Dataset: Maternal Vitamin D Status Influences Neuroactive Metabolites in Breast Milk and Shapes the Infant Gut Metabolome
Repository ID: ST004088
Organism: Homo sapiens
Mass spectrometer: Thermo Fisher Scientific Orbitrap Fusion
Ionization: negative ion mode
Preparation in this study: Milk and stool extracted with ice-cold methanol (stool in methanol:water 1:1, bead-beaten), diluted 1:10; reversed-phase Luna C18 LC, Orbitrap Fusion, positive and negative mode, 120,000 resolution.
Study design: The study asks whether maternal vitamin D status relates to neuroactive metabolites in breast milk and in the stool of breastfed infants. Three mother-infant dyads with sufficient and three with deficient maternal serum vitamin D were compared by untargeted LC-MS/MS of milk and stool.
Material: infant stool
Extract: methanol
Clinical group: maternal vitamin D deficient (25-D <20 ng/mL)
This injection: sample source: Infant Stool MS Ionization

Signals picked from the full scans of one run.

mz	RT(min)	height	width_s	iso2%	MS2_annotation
116.928	20.15	4.0e5	4	-
212.979	20.18	1.2e6	378	-
437.291	20.22	7.9e5	10	4	C25H41O6-
168.989	20.30	1.3e6	149	-
116.928	20.53	4.3e5	28	-
158.082	20.67	1.4e5	41	-
116.928	20.73	4.2e5	7	-
116.928	20.91	4.3e5	11	-
116.928	20.97	4.2e5	8	-
116.928	21.12	4.2e5	5	-
116.928	21.17	4.3e5	4	-
158.082	21.20	1.3e5	10	-
158.082	21.31	1.3e5	4	-
168.989	21.37	7.7e5	22	-
158.082	21.39	1.4e5	11	-
116.928	21.39	4.3e5	7	-
116.928	21.50	4.5e5	5	-
158.082	21.63	1.4e5	11	-
116.928	21.70	4.5e5	4	-
158.082	21.71	1.3e5	3	-
116.928	21.75	4.4e5	6	-
158.082	21.80	1.4e5	4	-
443.174	21.83	2.1e5	18	5
277.144	21.86	2.5e5	10	-
158.082	21.87	1.2e5	4	-
452.278	21.93	2.0e5	10	4	LPE 16:0, C21H44NO7P [M-H]-
116.928	21.96	4.1e5	6	-
541.334	22.01	2.8e5	11	-
540.331	22.03	1.0e6	11	-
116.928	22.06	4.3e5	5	-
158.082	22.06	1.3e5	4	-
116.928	22.12	4.6e5	5	-
158.082	22.13	1.2e5	6	-
339.215	22.22	1.3e5	10	-
271.228	22.23	1.6e6	10	-
116.929	22.23	4.2e5	3	-
207.103	22.25	1.4e5	3	-
158.082	22.28	1.2e5	7	-
207.103	22.33	2.3e5	9	-
158.082	22.37	1.3e5	3	-
